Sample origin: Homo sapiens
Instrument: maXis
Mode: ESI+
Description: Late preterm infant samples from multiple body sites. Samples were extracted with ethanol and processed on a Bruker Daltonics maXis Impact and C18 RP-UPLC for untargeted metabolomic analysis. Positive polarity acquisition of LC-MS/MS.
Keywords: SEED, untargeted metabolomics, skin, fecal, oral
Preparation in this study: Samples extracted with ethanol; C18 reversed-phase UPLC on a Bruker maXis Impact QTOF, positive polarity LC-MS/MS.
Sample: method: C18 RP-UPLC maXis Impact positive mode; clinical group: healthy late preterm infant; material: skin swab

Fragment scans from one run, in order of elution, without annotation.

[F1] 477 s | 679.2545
MAJOR (>50%):
365.137, 677.485
MODERATE (15-50%):
337.107, 366.141
MINOR (<15%):
338.104

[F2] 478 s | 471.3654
MAJOR (>50%):
471.367
MODERATE (15-50%):
411.329
MINOR (<15%):
121.102, 145.101, 369.316, 370.322, 412.328, 437.338, 453.342, 469.329

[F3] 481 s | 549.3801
MAJOR (>50%):
546.408, 549.378
MODERATE (15-50%):
337.104, 547.361, 547.410
MINOR (<15%):
233.081, 338.107, 494.005, 547.276

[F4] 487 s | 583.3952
MAJOR (>50%):
583.396
MINOR (<15%):
119.087, 133.088, 267.156, 558.021, 580.352, 581.285, 581.371

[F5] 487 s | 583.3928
MAJOR (>50%):
583.394
MINOR (<15%):
117.091, 133.087, 227.125, 267.156, 337.111, 558.013, 580.375, 581.385

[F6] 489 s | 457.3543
MAJOR (>50%):
457.352
MINOR (<15%):
95.088, 119.086, 145.104, 161.130, 175.151, 421.342, 437.340, 439.349, 455.352

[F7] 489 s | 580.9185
MAJOR (>50%):
133.089, 337.107, 579.357
MODERATE (15-50%):
117.090, 483.366, 505.342

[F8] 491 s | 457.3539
MAJOR (>50%):
457.353
MODERATE (15-50%):
455.352
MINOR (<15%):
149.131, 199.025, 421.348, 437.343, 438.354, 439.360

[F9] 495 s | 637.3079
MAJOR (>50%):
581.246
MODERATE (15-50%):
337.024, 393.088, 525.183, 582.249, 637.308
MINOR (<15%):
147.117, 394.090, 526.187, 583.252

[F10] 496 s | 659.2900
MAJOR (>50%):
659.291
MINOR (<15%):
337.116, 583.250, 657.392, 657.456

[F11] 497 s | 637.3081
MAJOR (>50%):
581.245
MODERATE (15-50%):
337.025, 393.087, 525.183, 582.248, 637.309
MINOR (<15%):
147.116, 394.093, 469.119, 526.190

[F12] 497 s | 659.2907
MAJOR (>50%):
659.290
MODERATE (15-50%):
657.458
MINOR (<15%):
657.408

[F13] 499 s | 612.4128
MAJOR (>50%):
612.415
MINOR (<15%):
175.112, 269.135, 283.264, 315.097, 317.172, 389.173, 561.247, 609.330, 609.411

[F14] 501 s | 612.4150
MAJOR (>50%):
612.416
MINOR (<15%):
259.030, 269.136, 283.265, 315.099, 317.172, 417.235, 609.331, 609.405, 610.342

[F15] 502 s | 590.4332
MAJOR (>50%):
587.418, 588.416
MINOR (<15%):
87.043, 108.086, 117.090, 157.119, 175.132, 337.107, 379.210, 397.218

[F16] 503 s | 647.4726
MAJOR (>50%):
337.105
MODERATE (15-50%):
647.471
MINOR (<15%):
338.109, 645.430

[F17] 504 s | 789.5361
MAJOR (>50%):
789.535
MINOR (<15%):
337.105, 365.122, 445.240, 475.326, 786.510, 787.470, 787.522

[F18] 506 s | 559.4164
MAJOR (>50%):
559.419
MINOR (<15%):
261.146, 556.388, 557.368, 557.406

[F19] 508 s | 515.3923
MAJOR (>50%):
515.393
MINOR (<15%):
513.359

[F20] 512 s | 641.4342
MAJOR (>50%):
641.436
MINOR (<15%):
325.197, 337.107, 338.106, 505.338, 638.414, 639.396

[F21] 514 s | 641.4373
MAJOR (>50%):
641.435
MINOR (<15%):
117.092, 175.136, 325.199, 337.106, 389.255, 447.292, 621.422, 638.938, 639.409

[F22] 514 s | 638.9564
MAJOR (>50%):
309.282, 325.199, 337.106, 389.249
MODERATE (15-50%):
186.123, 233.179, 326.203, 447.292, 505.336

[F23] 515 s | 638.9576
MAJOR (>50%):
309.280, 325.199, 337.103, 447.296, 563.382, 635.410, 637.383, 637.430

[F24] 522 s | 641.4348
MAJOR (>50%):
641.436
MODERATE (15-50%):
325.199
MINOR (<15%):
337.107, 639.382, 639.448

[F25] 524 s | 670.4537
MAJOR (>50%):
670.457
MINOR (<15%):
621.423, 667.410, 667.494, 668.452

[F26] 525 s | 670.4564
MAJOR (>50%):
670.457
MINOR (<15%):
99.079, 117.093, 175.133, 331.208, 505.350, 621.418, 667.414, 667.507, 668.405

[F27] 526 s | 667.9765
MAJOR (>50%):
117.092, 175.136, 177.117, 273.186, 337.105, 389.250, 563.371, 665.397, 666.436

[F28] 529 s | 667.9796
MAJOR (>50%):
117.092, 175.134, 337.109, 389.256, 447.293, 563.382, 666.477
MODERATE (15-50%):
233.175, 331.209, 665.454

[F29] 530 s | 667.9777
MAJOR (>50%):
157.099, 175.131, 365.138, 371.235, 389.252, 447.296, 506.347, 563.384, 664.462

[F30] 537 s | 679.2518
MAJOR (>50%):
365.137
MODERATE (15-50%):
337.106, 366.141
MINOR (<15%):
108.089, 117.092, 175.132, 338.109, 367.140, 677.405

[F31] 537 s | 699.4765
MAJOR (>50%):
699.479
MINOR (<15%):
117.092, 175.137, 331.205, 337.111, 384.327, 389.251, 447.294, 621.424, 679.461

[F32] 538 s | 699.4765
MAJOR (>50%):
699.477
MINOR (<15%):
175.134, 337.108, 389.247, 447.294, 505.339, 563.376, 621.418, 622.413, 679.459

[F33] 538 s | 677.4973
MAJOR (>50%):
365.137
MODERATE (15-50%):
337.105, 366.140
MINOR (<15%):
87.045, 99.080, 108.087, 117.092, 157.123, 175.132, 338.109

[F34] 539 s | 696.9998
MAJOR (>50%):
117.090, 186.124, 331.209, 389.249, 447.299, 505.338, 563.380, 621.419, 679.444, 693.446

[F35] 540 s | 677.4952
MAJOR (>50%):
365.136
MODERATE (15-50%):
337.105, 366.140
MINOR (<15%):
87.045, 108.087, 115.077, 117.091, 157.122, 175.134, 338.105

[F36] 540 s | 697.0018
MAJOR (>50%):
117.092, 389.246, 447.293, 505.335, 563.379, 621.419, 679.452
MODERATE (15-50%):
175.130, 693.465, 695.487

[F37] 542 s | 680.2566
MAJOR (>50%):
365.137
MODERATE (15-50%):
337.104, 366.139
MINOR (<15%):
108.087, 117.092, 157.125, 175.132, 338.109, 367.144, 677.446

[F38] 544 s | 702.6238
MAJOR (>50%):
384.327, 699.477, 699.979
MODERATE (15-50%):
365.136, 385.331, 401.353, 665.600, 700.481
MINOR (<15%):
698.970, 700.983

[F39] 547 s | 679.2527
MAJOR (>50%):
337.104, 365.137
MODERATE (15-50%):
366.141, 381.385, 645.630
MINOR (<15%):
338.107, 364.360, 646.633, 677.425, 677.460

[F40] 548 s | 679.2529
MAJOR (>50%):
337.105, 365.136
MODERATE (15-50%):
366.140
MINOR (<15%):
117.091, 338.108, 381.382, 382.391, 645.631, 646.638, 677.447

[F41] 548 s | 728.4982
MAJOR (>50%):
728.497
MINOR (<15%):
115.076, 175.129, 337.111, 365.136, 389.254, 447.296, 621.423, 679.460, 725.442

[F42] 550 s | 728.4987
MAJOR (>50%):
728.498
MINOR (<15%):
117.093, 175.132, 389.254, 447.293, 505.338, 621.415, 679.451, 680.457, 725.468

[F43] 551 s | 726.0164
MAJOR (>50%):
117.092, 175.132, 389.252, 447.294, 505.332, 563.383, 621.424
MODERATE (15-50%):
157.101, 186.125, 723.597

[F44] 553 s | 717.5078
MAJOR (>50%):
117.091, 389.250, 447.293, 505.337, 563.380, 621.419
MODERATE (15-50%):
115.075, 157.104, 175.132, 679.458

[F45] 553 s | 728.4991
MAJOR (>50%):
728.498
MINOR (<15%):
117.091, 337.102, 338.110, 389.251, 447.288, 505.334, 563.378, 621.423, 679.464

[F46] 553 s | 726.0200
MAJOR (>50%):
337.105
MODERATE (15-50%):
115.076, 117.089, 157.107, 175.134, 331.211, 389.255, 447.290, 505.332, 563.375

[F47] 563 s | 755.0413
MAJOR (>50%):
117.092, 175.134, 337.106, 389.251, 447.294, 505.336, 563.380, 621.422, 679.461
MODERATE (15-50%):
737.509

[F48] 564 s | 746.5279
MAJOR (>50%):
117.091, 389.251, 447.294, 505.336, 621.420
MODERATE (15-50%):
115.075, 157.103, 175.134, 563.379, 679.462

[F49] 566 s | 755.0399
MAJOR (>50%):
115.077, 117.092, 389.256, 505.329
MODERATE (15-50%):
175.137, 186.126, 337.106, 447.302, 563.375, 621.415

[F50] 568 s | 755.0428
MAJOR (>50%):
389.250, 447.293, 505.345, 679.460
MODERATE (15-50%):
186.127, 337.103, 445.273, 561.353, 563.378, 621.426

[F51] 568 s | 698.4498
MAJOR (>50%):
698.453
MODERATE (15-50%):
384.322
MINOR (<15%):
337.106, 401.346, 665.605

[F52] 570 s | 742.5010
MAJOR (>50%):
742.495
MODERATE (15-50%):
117.092, 447.297
MINOR (<15%):
115.075, 175.133, 387.235, 389.252, 445.281, 503.321, 563.380

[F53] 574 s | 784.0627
MAJOR (>50%):
117.091, 175.133, 389.255, 447.290, 505.341, 563.380, 621.417
MODERATE (15-50%):
115.077, 186.127, 679.461

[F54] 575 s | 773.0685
MAJOR (>50%):
117.091, 175.133, 389.250, 447.295, 505.338, 563.375, 621.421, 679.463
MODERATE (15-50%):
233.174, 737.504

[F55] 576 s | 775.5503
MAJOR (>50%):
117.091, 175.133, 389.252, 447.294, 505.337, 563.379, 621.422, 679.462
MODERATE (15-50%):
157.103, 737.508

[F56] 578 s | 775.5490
MAJOR (>50%):
115.076, 117.091, 175.134, 389.253, 447.293, 505.334, 563.378, 621.423, 679.465
MODERATE (15-50%):
737.506

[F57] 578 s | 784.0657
MAJOR (>50%):
117.090, 157.103, 505.335, 563.384, 621.419
MODERATE (15-50%):
115.076, 233.172, 389.252, 447.295, 737.505

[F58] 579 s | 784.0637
MAJOR (>50%):
175.135, 389.249, 447.295, 505.334, 621.432
MODERATE (15-50%):
115.078, 117.093, 563.383, 679.454, 737.506

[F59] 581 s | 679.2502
MAJOR (>50%):
337.105, 365.136
MODERATE (15-50%):
366.141
MINOR (<15%):
338.111, 367.143, 677.409

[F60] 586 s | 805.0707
MAJOR (>50%):
117.092, 175.132, 389.250, 447.292, 505.336, 563.378, 621.419, 679.463
MODERATE (15-50%):
737.504, 795.541

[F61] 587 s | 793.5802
MAJOR (>50%):
108.086, 115.075, 117.091, 175.133
MODERATE (15-50%):
87.046, 99.082, 137.105, 157.123, 233.174, 367.268

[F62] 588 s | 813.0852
MAJOR (>50%):
337.106, 389.251, 447.295, 505.341, 563.378, 621.423, 679.465, 737.500
MODERATE (15-50%):
371.245, 506.340

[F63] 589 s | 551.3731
MAJOR (>50%):
551.371
MINOR (<15%):
175.065, 209.030, 247.049, 249.063, 494.003

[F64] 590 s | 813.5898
MAJOR (>50%):
115.074, 117.091, 175.132, 186.120, 337.105, 389.255, 447.294, 621.412, 679.459, 737.509

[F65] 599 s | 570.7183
MAJOR (>50%):
570.717
MINOR (<15%):
161.082, 174.074, 183.078, 203.089, 232.116, 261.133, 423.189, 505.334, 563.367

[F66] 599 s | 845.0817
MAJOR (>50%):
845.082
MINOR (<15%):
117.092, 157.124, 389.254, 447.292, 621.410, 679.465, 737.492, 843.492, 843.575

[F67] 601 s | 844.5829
MAJOR (>50%):
844.582
MINOR (<15%):
186.122, 389.253, 447.288, 505.334, 563.382, 621.418, 679.458, 737.500, 795.536

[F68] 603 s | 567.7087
MAJOR (>50%):
232.114, 282.279
MODERATE (15-50%):
174.072, 175.070, 203.093, 204.090, 310.311, 423.192, 481.233, 565.335

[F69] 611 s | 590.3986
MAJOR (>50%):
590.399
MINOR (<15%):
117.091, 174.069, 232.111, 233.117, 247.046, 438.788, 505.335, 525.359, 563.381

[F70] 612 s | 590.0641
MAJOR (>50%):
590.065
MINOR (<15%):
155.080, 174.075, 203.098, 232.117, 249.061, 447.294, 467.308, 559.021, 587.548

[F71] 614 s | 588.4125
MAJOR (>50%):
558.017
MODERATE (15-50%):
174.072, 203.089, 232.111, 249.065, 290.152, 586.050
MINOR (<15%):
389.248, 475.996, 559.015

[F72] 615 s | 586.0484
MAJOR (>50%):
447.293, 558.019
MODERATE (15-50%):
174.072, 380.242, 389.248, 409.266, 409.769, 438.286, 505.333, 586.045

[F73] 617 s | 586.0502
MAJOR (>50%):
389.250, 558.017
MODERATE (15-50%):
117.090, 313.201, 409.262, 438.287, 438.789, 447.294, 505.334, 586.047

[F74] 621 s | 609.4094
MAJOR (>50%):
609.411
MINOR (<15%):
117.090, 174.074, 261.115, 307.102, 365.129, 438.281, 505.330

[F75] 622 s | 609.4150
MAJOR (>50%):
609.413
MINOR (<15%):
117.090, 155.079, 174.070, 204.089, 232.112, 389.252, 438.289, 447.287, 505.339

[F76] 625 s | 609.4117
MAJOR (>50%):
609.413
MINOR (<15%):
155.076, 174.072, 203.090, 249.064, 409.269, 447.293, 481.224, 505.333, 563.379

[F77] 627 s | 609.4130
MAJOR (>50%):
609.412
MINOR (<15%):
174.071, 175.068, 203.094, 380.244, 389.252, 438.286, 447.295, 505.338, 563.379

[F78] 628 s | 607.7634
MAJOR (>50%):
174.074, 203.091, 232.113, 233.112, 249.065, 389.253, 447.294
MODERATE (15-50%):
155.082, 262.130, 313.196

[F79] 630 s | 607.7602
MAJOR (>50%):
117.090, 174.070, 175.068, 186.123, 203.091, 232.111, 389.255, 447.290, 505.337
MODERATE (15-50%):
262.133

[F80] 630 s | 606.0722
MAJOR (>50%):
174.070, 203.094, 232.114, 371.237, 389.246, 409.268, 409.768, 438.788, 447.299, 603.412

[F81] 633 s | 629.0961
MAJOR (>50%):
629.094
MINOR (<15%):
117.093, 175.072, 268.872, 351.228, 447.305, 563.378, 626.041

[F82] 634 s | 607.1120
MAJOR (>50%):
115.074, 117.091, 175.134
MODERATE (15-50%):
87.047, 157.117, 203.093, 309.225, 351.225, 409.269

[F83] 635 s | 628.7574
MAJOR (>50%):
628.760
MINOR (<15%):
117.092, 174.073, 203.094, 232.114, 286.884, 389.251, 447.296, 467.311, 505.337

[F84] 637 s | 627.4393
MAJOR (>50%):
624.036
MINOR (<15%):
117.093, 380.247, 438.289, 447.300, 505.333, 542.010, 621.422, 623.028, 625.036

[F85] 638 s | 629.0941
MAJOR (>50%):
629.094
MINOR (<15%):
117.091, 389.245, 447.293, 467.308, 496.332, 505.334, 563.371, 564.375, 621.419

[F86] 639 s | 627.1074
MAJOR (>50%):
624.035
MINOR (<15%):
117.092, 389.250, 409.266, 447.293, 505.333, 542.013, 563.378, 623.034, 625.038

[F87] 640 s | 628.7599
MAJOR (>50%):
628.759
MINOR (<15%):
117.091, 174.073, 380.243, 389.252, 409.268, 438.287, 447.292, 563.374, 621.424

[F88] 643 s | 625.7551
MAJOR (>50%):
622.029, 623.032
MODERATE (15-50%):
624.033
MINOR (<15%):
393.971, 455.987, 475.992, 477.990, 540.005, 541.009, 558.016

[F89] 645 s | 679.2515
MAJOR (>50%):
337.105, 365.136
MODERATE (15-50%):
366.143
MINOR (<15%):
270.867, 288.879, 338.106, 339.113, 367.141, 677.410

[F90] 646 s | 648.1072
MAJOR (>50%):
337.106, 648.105
MINOR (<15%):
338.109, 389.250, 409.266, 447.301, 467.312, 621.425

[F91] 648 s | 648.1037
MAJOR (>50%):
648.106
MODERATE (15-50%):
337.104
MINOR (<15%):
174.071, 232.114, 338.107, 409.269, 409.767, 447.292, 505.341, 563.383

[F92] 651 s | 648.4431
MAJOR (>50%):
648.441
MODERATE (15-50%):
337.104
MINOR (<15%):
338.112, 389.252, 409.266, 438.288, 447.295, 505.332, 563.381, 621.416

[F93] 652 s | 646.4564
MAJOR (>50%):
337.104, 380.248, 438.287, 447.294, 505.333, 621.416
MODERATE (15-50%):
117.091, 174.071, 389.251, 409.268

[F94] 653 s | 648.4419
MAJOR (>50%):
648.442
MINOR (<15%):
337.106, 389.251, 409.267, 409.769, 438.285, 447.295, 467.312, 505.336, 621.423

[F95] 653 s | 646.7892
MAJOR (>50%):
337.105, 409.268, 438.290, 447.298, 496.331, 505.332, 621.419
MODERATE (15-50%):
389.248, 467.310, 563.381

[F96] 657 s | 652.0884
MAJOR (>50%):
648.442, 648.776, 649.111
MODERATE (15-50%):
337.105, 649.445
MINOR (<15%):
249.065, 338.109, 648.105, 649.781, 650.111

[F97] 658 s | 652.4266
MAJOR (>50%):
337.105, 648.773, 649.111
MODERATE (15-50%):
338.108, 649.446, 649.780
MINOR (<15%):
117.089, 175.068, 339.111, 648.441

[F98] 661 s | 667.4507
MAJOR (>50%):
667.455
MINOR (<15%):
174.079, 387.234, 409.266, 438.293, 447.291, 448.292, 467.813, 505.343, 563.379

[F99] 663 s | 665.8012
MAJOR (>50%):
115.073, 175.134, 389.250, 447.301, 467.301, 496.318, 505.343, 563.377, 621.419
MODERATE (15-50%):
438.291

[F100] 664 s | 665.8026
MAJOR (>50%):
186.123, 389.253, 409.267, 409.767, 438.785, 447.293, 467.309, 496.333, 563.381, 621.423

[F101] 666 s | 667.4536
MAJOR (>50%):
667.454
MINOR (<15%):
117.090, 380.250, 389.253, 409.268, 438.293, 447.290, 496.329, 505.333, 563.377

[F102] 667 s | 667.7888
MAJOR (>50%):
667.788
MINOR (<15%):
380.245, 389.250, 409.267, 438.291, 447.291, 467.311, 505.336, 563.378, 621.420

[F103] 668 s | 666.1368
MAJOR (>50%):
380.247, 389.250, 409.265, 438.286, 438.793, 447.291, 467.311, 505.339, 563.376, 621.418

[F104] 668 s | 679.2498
MAJOR (>50%):
365.136
MODERATE (15-50%):
337.105, 366.138
MINOR (<15%):
186.122, 288.877, 290.877, 338.108, 367.143, 447.302, 677.410

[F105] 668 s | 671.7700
MAJOR (>50%):
668.122, 668.456
MODERATE (15-50%):
668.791
MINOR (<15%):
286.883, 307.107, 621.421, 667.451, 667.789, 669.124, 669.434

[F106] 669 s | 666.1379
MAJOR (>50%):
117.091, 380.246, 389.250, 409.269, 438.292, 447.293, 467.308, 505.337, 563.378, 621.421

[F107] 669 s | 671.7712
MAJOR (>50%):
668.123, 668.457
MODERATE (15-50%):
668.793
MINOR (<15%):
232.115, 286.886, 288.877, 505.333, 667.789, 669.126, 669.452

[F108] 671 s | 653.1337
MAJOR (>50%):
337.104
MODERATE (15-50%):
338.107
MINOR (<15%):
108.086, 117.092, 137.106, 166.127, 175.132, 447.288, 505.333, 563.371

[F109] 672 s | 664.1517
MAJOR (>50%):
117.092, 380.244, 389.251, 409.266, 438.285, 447.294, 467.308, 496.329, 505.333, 621.420

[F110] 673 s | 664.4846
MAJOR (>50%):
380.248, 389.251, 409.266, 438.288, 447.294, 467.310, 496.329, 505.334, 563.377, 621.418

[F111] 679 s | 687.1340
MAJOR (>50%):
687.136
MINOR (<15%):
380.247, 438.290, 447.288, 467.309, 467.809, 496.332, 563.379, 621.415, 679.455

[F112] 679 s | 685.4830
MAJOR (>50%):
389.250, 409.769, 438.289, 447.288, 467.306, 496.339, 505.332, 525.353, 621.420, 679.456

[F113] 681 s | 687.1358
MAJOR (>50%):
687.135
MINOR (<15%):
380.249, 409.266, 438.289, 447.299, 505.335, 525.353, 563.379, 621.417, 679.458

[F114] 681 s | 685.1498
MAJOR (>50%):
117.092, 389.248, 409.267, 438.289, 447.295, 467.308, 505.338, 525.358, 679.460
MODERATE (15-50%):
186.125

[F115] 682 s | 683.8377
MAJOR (>50%):
117.092, 366.140, 438.288, 447.295, 467.310, 496.326, 554.372, 563.380, 621.417, 679.458

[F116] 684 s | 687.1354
MAJOR (>50%):
687.135
MINOR (<15%):
380.246, 409.267, 438.286, 447.294, 467.311, 496.326, 505.337, 621.420, 679.462

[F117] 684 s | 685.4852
MAJOR (>50%):
389.251, 409.267, 438.290, 447.290, 467.310, 496.331, 525.352, 554.369, 621.421, 679.460

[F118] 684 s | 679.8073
MAJOR (>50%):
337.105, 365.138
MODERATE (15-50%):
366.138, 389.252, 438.289, 447.293, 467.307
MINOR (<15%):
338.110, 409.271, 496.327
